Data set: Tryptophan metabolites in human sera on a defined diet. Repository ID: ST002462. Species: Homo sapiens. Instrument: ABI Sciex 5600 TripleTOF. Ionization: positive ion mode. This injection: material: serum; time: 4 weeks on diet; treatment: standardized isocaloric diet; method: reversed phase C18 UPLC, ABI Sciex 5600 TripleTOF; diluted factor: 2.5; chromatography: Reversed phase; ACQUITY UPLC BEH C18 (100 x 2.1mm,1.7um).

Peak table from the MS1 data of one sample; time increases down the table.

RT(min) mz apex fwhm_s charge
8.24 138.069 6.3e1 11 -
8.24 224.095 5.8e1 16 -
8.24 132.975 5.1e1 16 -
8.28 327.217 6.9e2 9 -
8.28 269.207 6.2e2 11 -
8.28 281.169 3.3e2 9 -
8.28 369.396 3.3e2 18 -
8.28 449.330 2.9e2 16 -
8.28 140.082 2.0e2 37 -
8.28 103.965 8.2e1 46 -
8.28 115.950 6.9e1 41 -
8.32 194.137 6.2e2 18 -
8.32 213.134 4.8e2 9 1
8.32 158.099 3.4e2 9 -
8.32 108.090 3.3e2 30 -
8.32 97.974 3.2e2 21 -
8.32 97.963 3.2e2 23 -
8.32 153.105 2.4e2 9 -
8.32 157.982 2.3e2 60 -
8.32 161.028 2.1e2 16 -
8.32 243.912 2.0e2 30 -
8.32 118.948 1.9e2 14 -
8.32 140.000 1.8e2 16 -
8.32 191.955 1.7e2 16 -
8.32 95.093 1.6e2 39 -
8.32 155.097 1.6e2 16 -
8.32 155.018 1.6e2 60 -
8.32 207.126 1.5e2 32 -
8.32 135.092 1.5e2 16 -
8.32 130.098 1.5e2 34 -
8.32 239.264 1.5e2 16 -
8.32 125.997 1.5e2 11 -
8.32 223.123 1.4e2 11 -
8.32 351.346 1.3e2 16 -
8.32 305.192 1.3e2 30 -
8.32 355.115 1.2e2 28 -
8.32 138.992 1.1e2 11 -
8.32 116.081 1.0e2 41 -
8.32 293.891 1.0e2 18 -
8.32 181.952 9.6e1 21 -
8.32 135.959 9.0e1 41 -
8.32 82.020 8.1e1 44 -
8.32 212.904 5.2e1 14 -
8.36 278.207 6.7e2 11 -
8.36 157.139 6.4e2 14 -
8.36 266.205 6.3e2 11 -
8.36 121.112 5.6e2 9 -
8.36 163.128 3.8e2 14 -
8.36 427.345 1.8e2 11 -
8.36 93.077 1.6e2 41 -
8.36 219.125 1.5e2 14 -
8.36 97.073 9.9e1 28 -
8.36 217.885 7.3e1 25 -
8.36 235.159 5.6e1 23 -
8.40 167.160 4.0e2 9 -
8.44 365.287 1.0e3 11 -
8.44 271.183 2.5e2 16 -
8.44 191.125 1.6e2 37 -
8.47 72.087 3.7e1 11 -
8.51 301.250 2.1e2 11 -
8.51 74.943 6.3e1 16 -
8.55 367.186 1.1e3 9 -
8.55 338.248 1.8e2 14 -
8.55 226.112 7.7e1 12 -
8.59 327.219 5.2e2 12 -
8.63 208.005 1.1e3 9 -
8.63 180.006 1.0e3 9 -
8.63 268.027 9.7e2 9 -
8.63 226.994 6.7e2 9 -
8.63 126.972 1.7e2 14 -
8.63 255.190 1.5e2 11 -
8.63 205.145 9.6e1 12 -
8.66 408.174 9.2e2 11 -
8.66 153.107 6.7e2 9 -
8.66 143.120 4.6e2 28 -
8.66 193.143 4.2e2 18 -
8.66 107.094 4.2e2 9 -
8.66 135.093 3.8e2 16 -
8.66 301.191 9.8e1 16 -
8.70 195.158 9.7e2 14 -
8.70 215.083 6.1e2 11 -
8.70 83.092 2.0e2 30 -
8.70 249.138 2.0e2 32 -
8.70 355.113 6.8e1 18 -
8.74 313.198 1.1e3 18 1
8.74 127.124 8.1e2 9 -
8.74 308.220 6.4e2 9 -
8.74 155.122 4.8e2 9 -
8.74 147.131 3.5e2 9 -
8.74 299.114 2.9e2 9 -
8.74 95.093 2.5e2 9 -
8.74 91.062 1.7e2 16 -
8.74 181.141 1.4e2 11 -
8.74 305.192 1.2e2 18 -
8.74 371.361 1.2e2 14 -
8.74 182.173 1.2e2 21 -
8.74 135.129 1.0e2 18 -
8.78 314.271 1.1e3 9 -
8.78 186.079 9.3e2 16 -
8.78 273.201 7.5e2 18 -
8.78 299.175 7.3e2 16 -
8.78 284.219 5.8e2 7 -
8.78 295.191 4.8e2 16 -
8.78 375.283 4.7e2 9 -
8.78 130.062 4.2e2 9 -
8.78 391.333 3.9e2 18 1
8.78 255.186 3.8e2 7 -
8.78 353.297 3.2e2 7 -
8.78 423.219 3.0e2 9 -
8.78 186.168 2.8e2 9 -
8.78 281.080 2.6e2 16 -
8.78 336.277 2.5e2 9 -
8.78 165.147 2.5e2 11 -
8.78 139.021 2.5e2 11 -
8.78 301.199 2.5e2 9 -
8.78 239.157 2.2e2 14 -
8.78 327.119 2.1e2 11 -
8.78 149.108 2.0e2 16 -
8.78 369.397 2.0e2 16 -
8.78 132.975 2.0e2 14 -
8.78 179.092 1.9e2 14 -
8.78 81.076 1.9e2 11 -
8.78 283.184 1.9e2 11 -
8.78 372.148 1.8e2 14 -
8.78 205.111 1.7e2 34 -
8.78 346.137 1.7e2 21 -
8.78 155.017 1.6e2 16 -
8.78 116.985 1.5e2 28 -
8.78 263.159 1.5e2 11 -
8.78 97.072 1.5e2 14 -
8.78 110.071 1.5e2 16 -
8.78 125.074 1.2e2 9 -
8.78 147.097 1.1e2 14 -
8.78 178.141 1.1e2 51 -
8.78 144.117 1.0e2 46 -
8.82 97.109 1.1e3 7 -
8.82 253.171 7.5e2 7 -
8.82 295.187 7.5e2 21 -
8.82 213.171 3.1e2 9 -
8.82 237.136 2.5e2 11 -
8.82 283.083 1.1e2 14 -
8.89 315.216 4.7e2 9 -
8.89 235.196 4.0e2 25 -
8.89 170.135 3.9e2 11 -
8.93 271.236 1.1e3 11 -
8.93 209.139 3.6e2 28 -
8.93 195.140 1.1e2 23 -
8.93 74.942 4.6e1 14 -
8.97 333.257 9.7e2 14 -
8.97 311.271 9.1e2 7 1
8.97 172.152 7.0e2 11 -
9.01 419.313 5.3e2 16 -
9.01 335.166 3.9e2 39 -
9.01 279.155 2.8e2 18 -
9.01 253.171 2.5e2 21 -
9.01 293.174 2.4e2 9 -
9.01 397.333 2.2e2 7 -
9.01 413.317 2.2e2 25 -
9.01 277.254 2.0e2 21 -
9.01 253.209 1.9e2 9 -
9.01 142.981 1.8e2 14 -
9.01 171.096 1.8e2 9 -
9.01 94.974 1.7e2 21 -
9.01 90.515 1.6e2 18 -
9.01 225.984 1.6e2 30 -
9.01 167.125 1.6e2 16 -
9.01 201.098 1.5e2 34 -
9.01 233.141 1.4e2 14 -
9.01 131.981 1.4e2 9 -
9.01 203.076 1.4e2 41 -
9.01 144.079 1.2e2 21 -
9.01 158.170 1.0e2 7 -
9.01 151.091 1.0e2 41 -
9.01 172.009 1.0e2 9 -
9.01 110.071 1.0e2 21 -
9.01 99.958 9.9e1 11 -
9.01 120.093 9.8e1 7 -
9.01 209.103 9.4e1 21 -
9.01 198.098 9.2e1 23 -
9.01 209.964 8.8e1 39 -
9.01 214.203 8.5e1 21 -
9.01 154.983 7.9e1 25 -
9.01 135.958 7.3e1 7 -
9.01 99.088 7.2e1 9 -
9.01 201.031 7.2e1 25 -
9.01 84.952 6.9e1 14 -
9.01 138.001 6.8e1 21 -
9.01 113.116 6.2e1 14 -
9.05 240.185 1.1e3 14 -
9.05 139.125 8.7e2 9 -
9.05 147.131 8.7e2 11 -
9.05 95.093 3.6e2 11 -
9.05 85.071 3.4e2 11 -
9.05 81.076 2.5e2 11 -
9.05 121.112 2.4e2 14 -
9.05 137.146 2.4e2 11 -
9.05 284.151 1.9e2 7 -
9.05 123.128 1.7e2 16 -
9.05 105.079 1.3e2 11 -
9.05 125.978 1.1e2 28 -
9.05 199.117 9.1e1 23 -
9.05 87.949 8.0e1 16 -
9.05 163.091 8.0e1 18 -
9.05 219.126 7.7e1 23 -
9.05 82.020 7.1e1 30 -
9.05 86.103 5.3e1 16 -
9.09 185.005 9.7e1 11 -
9.09 69.000 6.8e1 14 -
9.09 201.094 5.3e1 23 -
9.12 277.174 3.5e2 18 -
9.12 237.176 2.9e2 14 -
9.12 97.976 2.5e2 12 -
9.12 156.982 1.7e2 18 -
9.12 213.173 1.7e2 16 -
9.12 383.343 1.3e2 16 -
9.12 70.996 1.2e2 18 -
9.12 171.015 7.9e1 39 -
9.12 91.513 7.5e1 21 -
9.12 303.922 7.1e1 18 -
9.12 90.955 6.7e1 25 -
9.12 104.079 5.4e1 21 -
9.12 121.076 4.5e1 12 -
9.16 172.996 2.2e2 12 -
9.16 177.110 8.7e1 21 -
9.16 131.963 5.5e1 9 -
9.20 119.096 4.3e2 12 -
9.20 184.155 3.8e2 14 -
9.20 463.347 3.7e2 18 -
9.20 197.139 2.0e2 21 -
9.20 359.250 1.6e2 11 -
9.20 237.140 1.5e2 28 -
9.20 261.163 1.5e2 25 -
9.20 179.126 1.4e2 41 -
9.20 252.131 1.4e2 11 -
9.20 128.981 1.2e2 23 -
9.20 180.122 1.1e2 25 -
9.20 311.185 8.6e1 21 -
9.20 267.154 6.0e1 14 -
9.28 223.122 8.3e1 16 -
9.35 273.202 6.3e2 9 -
9.35 255.188 5.0e2 9 -
9.35 195.159 4.3e2 23 -
9.35 177.146 3.2e2 11 -
9.35 281.170 1.6e2 32 -
9.35 337.203 1.1e2 18 -
9.35 403.145 8.2e1 18 -
9.35 181.951 7.4e1 37 -
9.39 339.307 3.9e2 23 1
9.39 221.141 1.5e2 55 -
9.39 188.077 1.5e2 28 -
9.39 196.907 1.2e2 25 -
9.39 234.008 1.1e2 34 -
9.39 196.122 9.8e1 16 -
9.39 226.113 9.5e1 11 -
9.39 239.187 7.7e1 23 -
9.39 116.081 7.5e1 39 -
9.43 319.238 8.1e2 9 -
9.43 294.240 5.5e2 11 -
9.43 172.151 4.7e2 9 -
9.43 315.216 4.6e2 14 -
9.43 241.170 3.3e2 11 -
9.43 315.267 3.2e2 18 -
9.43 183.122 3.1e2 9 -
9.43 379.304 2.6e2 18 -
9.43 352.284 2.1e2 9 -
9.43 283.149 1.6e2 21 -
9.43 249.216 5.8e1 18 -
9.43 113.117 5.7e1 21 -
9.47 126.975 5.6e2 78 -
9.47 209.141 5.1e2 14 -
9.47 271.239 4.3e2 11 -
9.47 158.170 2.6e2 9 -
9.47 236.966 2.4e2 25 -
9.47 215.148 2.0e2 23 -
9.47 187.079 1.8e2 14 -
9.47 145.969 1.7e2 85 -
9.47 293.174 1.7e2 14 -
9.47 171.099 1.5e2 25 -
9.47 125.998 1.4e2 16 -
9.47 155.097 1.3e2 21 -
9.47 275.921 1.2e2 41 -
9.47 184.905 1.1e2 30 -
9.47 271.149 1.0e2 18 -
9.47 235.121 1.0e2 18 -
9.47 141.083 9.9e1 14 -
9.47 153.145 9.5e1 16 -
9.47 135.959 8.9e1 25 -
9.47 169.138 8.7e1 18 -
9.47 314.189 8.6e1 14 -
9.47 144.011 8.3e1 28 -
9.47 111.055 6.9e1 32 -
9.47 110.018 6.7e1 28 -
9.51 270.239 6.6e2 11 -
9.51 113.973 4.0e2 60 -
9.51 100.965 3.5e2 67 -
9.51 114.981 2.9e2 53 -
9.51 55.937 2.5e2 69 -
9.51 235.159 2.2e2 21 -
9.51 165.108 1.7e2 41 -
9.51 252.226 1.6e2 14 -
9.51 101.973 1.5e2 76 -
9.51 191.957 1.2e2 18 -
9.51 73.950 1.1e2 87 -
9.51 171.168 1.0e2 18 -
9.51 166.106 8.0e1 18 -
9.51 72.086 4.2e1 18 -
9.55 195.934 4.5e2 23 -
9.55 399.333 4.4e2 21 -
9.55 170.135 3.7e2 11 -
9.55 371.148 3.1e2 37 -
9.55 84.966 2.7e2 115 -
9.55 163.129 2.7e2 14 -
9.55 279.192 2.6e2 25 -
9.55 267.190 2.3e2 7 -
9.55 353.361 2.0e2 80 -
9.55 161.028 1.8e2 55 -
9.55 135.058 1.8e2 25 -
9.55 110.970 1.7e2 74 -
9.55 143.120 1.7e2 11 -
9.55 122.976 1.6e2 80 -
9.55 128.982 1.4e2 76 -
9.55 178.142 1.1e2 25 -
9.55 196.933 1.1e2 16 -
9.55 102.022 1.0e2 25 -
9.55 98.992 9.6e1 21 -
9.55 275.196 8.4e1 30 -
9.55 177.074 7.4e1 28 -
9.55 133.943 7.3e1 41 -
9.58 234.174 7.3e2 16 -
9.58 283.223 4.5e2 18 -
9.58 232.163 4.2e2 9 -
9.58 311.222 1.4e2 14 -
9.58 199.190 1.3e2 11 -
9.58 237.136 9.5e1 14 -
9.58 252.131 9.2e1 14 -
9.58 172.116 5.3e1 18 -
9.62 238.206 8.1e2 7 -
9.62 239.116 3.1e2 18 -
9.62 221.106 2.5e2 14 -
9.62 299.175 2.0e2 30 -
9.62 355.113 1.9e2 14 -
9.62 413.319 1.7e2 25 -
9.62 126.068 1.2e2 18 -
9.62 133.042 8.5e1 14 -
9.62 313.205 8.2e1 18 -
9.66 155.122 7.5e2 9 1
9.66 225.174 4.2e2 16 -
9.66 79.027 2.6e2 44 -
9.66 111.090 2.1e2 16 -
9.66 137.109 2.0e2 18 -
9.66 195.123 1.9e2 9 -
9.66 352.289 1.8e2 16 -
9.70 355.153 3.2e2 32 -
9.70 313.183 2.7e2 25 -
9.70 207.162 2.6e2 11 -
9.70 115.099 8.2e1 14 -
9.74 229.170 1.0e3 14 -
9.74 315.172 1.0e3 16 -
9.74 358.150 8.3e2 23 -
9.74 128.964 4.6e2 76 -
9.74 136.075 3.5e2 78 -
9.74 302.177 2.0e2 28 -
9.74 265.173 1.9e2 78 -
9.74 141.003 1.5e2 71 -
9.74 70.996 1.2e2 80 -
9.74 102.100 1.2e2 78 -
9.74 225.985 7.9e1 18 -
9.78 217.130 5.3e2 60 -
9.78 186.976 4.7e2 44 -
9.78 190.954 4.1e2 32 -
9.78 220.137 3.7e2 76 -
9.78 149.109 3.6e2 11 -
9.78 289.225 3.4e2 16 -
9.78 114.101 3.1e2 78 -
9.78 97.963 2.9e2 16 -
9.78 123.093 2.8e2 14 -
9.78 169.105 2.5e2 14 -
9.78 131.980 2.4e2 14 -
9.78 341.234 2.1e2 18 -
9.78 191.128 2.1e2 30 -
9.78 129.080 1.9e2 37 -
9.78 84.050 1.7e2 23 -
9.78 130.099 1.7e2 11 -
9.78 147.130 1.7e2 46 -
9.78 123.066 1.7e2 46 -
9.78 138.993 1.6e2 57 -
9.78 132.078 1.5e2 34 -
9.78 138.001 1.3e2 39 -
9.78 123.110 1.3e2 62 -
9.78 158.019 1.2e2 62 -
9.78 133.942 1.1e2 14 -
9.78 258.130 9.2e1 14 -
9.78 101.067 8.6e1 46 -
9.81 98.970 7.8e2 78 -
9.81 269.166 3.0e2 28 -
9.81 371.361 2.5e2 53 -
9.81 156.982 2.4e2 78 -
9.81 263.156 2.1e2 34 -
9.81 61.011 1.1e2 90 -
9.85 285.198 7.0e2 14 -
